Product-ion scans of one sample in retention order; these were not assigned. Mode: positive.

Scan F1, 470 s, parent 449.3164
137.092 54
146.079 48
168.195 89
279.227 53
337.107 53
347.239 57
390.332 49
391.190 57
413.333 65
414.340 50
447.170 51
447.270 50
447.299 71
447.343 100

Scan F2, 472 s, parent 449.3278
95.077 47
128.957 37
189.126 35
191.140 37
249.184 49
260.045 39
271.205 46
275.201 37
304.978 38
421.324 40
429.344 36
431.338 52
447.225 52
447.344 100

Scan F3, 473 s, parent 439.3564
131.093 58
177.118 56
178.125 66
201.124 58
209.188 57
217.155 69
229.159 78
264.267 48
265.231 50
311.243 48
421.335 49
421.354 54
422.345 100
437.325 74

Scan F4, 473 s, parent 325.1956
97.098 11
111.111 11
149.134 12
159.126 9
181.163 17
194.987 6
222.114 5
265.241 7
306.100 10
307.251 9
323.163 10
325.195 100

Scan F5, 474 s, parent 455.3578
95.082 30
149.134 32
151.130 33
173.139 26
201.129 27
257.194 32
287.237 45
305.201 32
315.125 29
337.248 32
437.361 31
438.319 26
453.368 28
455.355 100

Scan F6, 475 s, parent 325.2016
112.124 11
115.076 9
197.119 11
209.146 11
243.148 11
247.222 13
265.241 14
268.077 16
269.135 9
307.165 4
307.196 14
325.199 100

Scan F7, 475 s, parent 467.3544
151.103 21
175.152 41
187.147 38
201.131 24
201.164 33
269.233 35
281.228 25
283.243 26
329.256 30
449.343 26
451.345 40
465.293 23
465.348 34
467.358 100

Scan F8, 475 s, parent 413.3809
83.088 30
121.110 33
159.103 29
161.125 32
175.146 44
189.157 33
227.181 33
247.240 33
301.292 32
353.326 34
371.291 30
395.368 100
411.316 44
411.344 33

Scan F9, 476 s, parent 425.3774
131.089 100
161.112 62
175.146 87
180.984 95
191.195 68
205.192 88
231.206 56
236.976 54
273.173 65
293.116 57
293.229 55
367.151 67
407.353 84
423.200 70

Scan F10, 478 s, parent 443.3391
119.026 10
159.111 8
187.141 10
189.162 8
203.067 11
207.202 14
231.169 10
287.133 13
341.230 8
381.330 9
389.176 14
425.343 40
441.356 100
441.693 10

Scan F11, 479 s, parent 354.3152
169.107 21
211.244 25
294.067 51
330.205 11
331.311 100
331.376 37
332.276 19
333.316 32
349.334 52
352.224 88
352.318 76

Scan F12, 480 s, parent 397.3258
95.046 15
133.103 16
147.120 16
217.176 13
219.194 13
229.163 13
255.186 12
267.246 22
283.243 10
336.228 10
337.082 10
395.327 22
395.362 17
397.326 100

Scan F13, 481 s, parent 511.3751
177.161 41
189.166 45
191.180 41
201.165 50
203.158 32
203.180 72
215.176 32
263.189 43
391.333 39
451.349 95
453.374 34
509.330 28
509.392 51
511.369 100

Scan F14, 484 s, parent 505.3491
155.075 9
163.114 5
163.158 10
181.050 6
199.128 6
247.086 6
267.152 8
437.346 6
461.308 7
462.372 6
464.346 5
481.369 9
503.398 8
505.352 100

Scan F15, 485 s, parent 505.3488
99.081 4
103.105 3
123.115 4
159.123 4
166.104 5
249.076 4
265.166 3
321.146 3
463.313 3
463.349 5
465.346 4
481.368 5
503.334 3
505.349 100

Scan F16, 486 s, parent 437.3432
91.049 9
125.097 10
127.067 11
137.128 11
161.136 15
173.119 13
235.169 8
253.148 10
257.230 10
401.217 10
419.351 12
421.345 10
435.319 13
437.342 100

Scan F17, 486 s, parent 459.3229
107.082 16
204.187 12
231.229 12
244.201 14
261.149 12
411.353 20
411.381 23
421.358 11
439.275 14
439.357 26
440.372 13
441.351 16
457.356 87
459.327 100

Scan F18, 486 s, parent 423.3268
119.073 51
135.118 41
173.133 36
178.160 33
180.992 100
182.003 39
205.199 38
245.148 38
260.233 35
280.217 33
299.233 33
313.216 47
340.278 45
349.169 31

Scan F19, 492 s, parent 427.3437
143.064 62
177.165 51
187.150 59
205.201 49
217.162 47
219.198 45
241.197 56
245.193 46
407.368 66
408.373 59
409.348 87
425.298 78
425.332 59
425.376 100

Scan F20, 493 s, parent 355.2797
126.136 10
131.065 7
187.218 3
259.194 10
313.094 3
313.293 9
314.288 9
331.313 14
332.312 10
353.287 2
353.377 8
355.280 100

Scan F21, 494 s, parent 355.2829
117.064 9
125.113 14
149.090 5
149.106 8
230.150 8
313.234 5
331.271 10
331.307 17
332.251 13
332.926 4
349.311 6
353.206 10
353.316 11
355.285 100

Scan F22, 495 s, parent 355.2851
135.090 7
147.115 9
245.230 12
293.171 11
299.273 7
301.270 4
331.288 19
333.156 7
349.332 7
353.237 5
353.265 9
355.283 100

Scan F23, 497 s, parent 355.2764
125.094 12
141.170 8
163.079 10
165.161 10
222.058 5
331.314 26
332.313 7
346.991 4
353.348 10
353.386 5
355.276 100

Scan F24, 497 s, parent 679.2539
175.140 5
177.121 4
243.107 8
269.171 5
333.217 6
337.107 52
338.084 9
338.111 12
349.167 4
365.138 100
366.137 29
367.141 9
677.445 5
677.506 5

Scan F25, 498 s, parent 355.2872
99.077 91
285.003 35
292.219 46
320.189 81
331.294 51
337.298 68
353.161 65
353.218 55
353.257 100
353.301 72

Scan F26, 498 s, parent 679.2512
337.108 34
338.074 5
338.118 7
365.031 7
365.137 100
366.143 23
367.133 7
423.221 5
677.460 8

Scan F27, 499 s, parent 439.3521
179.185 10
187.147 10
189.157 8
191.143 9
217.192 11
233.133 8
233.156 12
237.103 8
266.208 8
419.305 9
421.340 20
423.320 8
437.353 16
439.349 100

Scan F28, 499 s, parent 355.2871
97.106 100
101.098 75
249.139 68
295.157 73
331.296 98
353.230 57
353.274 77

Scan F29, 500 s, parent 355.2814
332.261 9
353.070 3
355.283 100

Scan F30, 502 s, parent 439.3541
85.105 21
95.084 23
123.123 39
153.074 18
175.152 20
233.136 16
233.190 17
235.177 16
237.179 18
245.168 16
420.364 17
421.328 18
423.343 16
439.351 100

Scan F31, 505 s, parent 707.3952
297.026 14
337.084 10
337.110 14
365.057 7
365.136 88
366.140 18
435.208 6
447.114 6
579.277 7
613.352 9
651.327 12
651.375 7
652.358 8
707.396 100

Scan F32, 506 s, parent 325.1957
323.173 100

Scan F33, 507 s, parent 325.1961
149.088 100
169.161 74
175.143 71
199.208 16
216.193 33
219.133 71
269.121 24
283.245 43
308.063 46

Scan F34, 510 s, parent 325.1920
87.081 19
109.106 11
158.954 7
176.124 13
187.173 5
268.159 7
285.289 10
307.261 11
323.190 5
325.192 100

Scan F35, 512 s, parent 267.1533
139.162 15
139.870 15
239.190 65
249.109 39
251.114 48
265.132 100

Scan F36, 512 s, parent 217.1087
198.180 100

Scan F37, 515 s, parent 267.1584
249.147 12
267.155 100

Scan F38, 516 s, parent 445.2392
80.951 14
93.074 12
97.103 11
99.044 15
178.176 16
190.164 11
225.134 12
233.102 11
315.108 15
389.186 18
429.092 11
443.339 89
443.379 19
445.234 100

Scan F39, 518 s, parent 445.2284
147.116 15
165.092 14
168.183 24
202.977 15
207.134 19
233.060 19
259.033 16
276.997 20
315.096 14
389.177 46
402.126 21
443.286 29
443.331 92
445.231 100

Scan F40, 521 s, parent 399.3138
97.100 18
125.098 11
141.170 11
155.856 6
181.060 10
275.036 8
321.321 8
337.105 15
357.321 8
396.362 7
397.235 6
397.342 12
397.378 6
399.309 100

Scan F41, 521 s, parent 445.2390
179.057 24
187.108 22
209.142 23
229.185 27
243.173 23
259.028 37
315.099 35
351.318 25
371.159 26
389.174 41
429.290 27
442.326 29
443.291 26
443.333 100

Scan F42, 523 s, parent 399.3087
137.133 9
165.048 8
177.161 7
227.104 10
337.098 9
378.718 6
381.245 7
381.326 6
381.822 2
382.009 3
382.201 3
397.299 8
397.380 6
399.306 100

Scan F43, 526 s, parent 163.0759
75.477 82
105.475 77
106.035 100
112.631 59

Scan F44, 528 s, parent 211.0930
95.055 43
105.035 23
113.063 24
122.096 22
147.116 21
149.056 100
150.017 18
150.067 40
192.140 15
193.109 24

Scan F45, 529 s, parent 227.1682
127.111 44
151.016 10
151.114 45
168.071 23
191.145 100
209.153 24
211.166 21
211.180 26

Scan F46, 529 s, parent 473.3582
189.126 11
191.099 7
229.162 9
243.167 13
283.284 8
315.242 8
337.106 8
411.356 8
429.318 9
429.367 39
430.373 33
431.385 13
471.306 16
473.353 100

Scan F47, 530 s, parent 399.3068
175.146 6
199.036 7
219.183 3
225.873 4
233.075 9
255.111 11
255.200 4
283.056 7
337.092 7
341.300 5
397.281 20
397.328 6
399.307 100

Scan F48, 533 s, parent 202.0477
87.031 20
202.051 100

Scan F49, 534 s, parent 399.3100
123.067 11
149.096 8
151.151 13
199.078 8
240.958 8
243.114 13
261.167 9
273.258 7
291.271 10
311.210 8
337.097 16
339.117 15
397.299 8
399.306 100

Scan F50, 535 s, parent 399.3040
147.070 40
163.055 100
215.157 32
281.210 38
339.108 25
340.335 63
358.165 29
364.397 62
397.296 56
397.330 59

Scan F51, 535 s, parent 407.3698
95.090 29
111.114 27
149.130 33
163.141 31
189.140 34
191.170 44
203.182 100
204.190 35
205.192 38
217.204 41
239.149 30
242.180 34
269.219 41
316.011 30

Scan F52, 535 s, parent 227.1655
91.053 65
125.092 14
191.166 17
209.153 78
210.168 77
227.162 100

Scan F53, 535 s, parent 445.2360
149.024 9
161.132 10
237.115 9
247.107 9
293.128 15
305.224 14
333.114 13
381.343 13
389.163 17
390.181 13
411.351 12
443.280 16
443.335 74
445.233 100

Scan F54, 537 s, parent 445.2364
151.146 10
177.043 9
194.103 12
259.033 9
259.126 13
277.010 9
287.099 11
315.078 12
318.074 9
333.102 11
389.167 24
427.344 10
443.325 28
445.235 100

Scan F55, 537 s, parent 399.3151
95.092 100
215.039 67
277.118 51
328.233 62
333.181 84
337.055 62
337.115 62
339.170 73
379.401 73
380.282 80

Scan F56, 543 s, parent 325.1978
123.113 10
267.239 14
305.145 10
322.730 4
323.121 7
323.226 5
323.288 9
325.199 100

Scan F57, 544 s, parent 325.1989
138.007 12
145.052 12
213.037 9
269.131 7
325.200 100

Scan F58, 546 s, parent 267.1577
99.041 10
126.118 9
151.119 8
226.079 5
232.126 5
249.143 19
250.138 2
265.119 7
267.155 100

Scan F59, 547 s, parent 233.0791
172.169 8
233.080 100

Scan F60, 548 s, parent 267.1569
96.080 3
154.971 4
249.069 11
249.147 7
250.121 13
265.137 3
267.155 100

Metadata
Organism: Homo sapiens
MS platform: maXis
Sample: extract: 80% methanol; material: skin swab; clinical group: deceased; method: reverse phase C18, positive ESI, maXis II; treatment: decomposition of donor body outdoors
Study: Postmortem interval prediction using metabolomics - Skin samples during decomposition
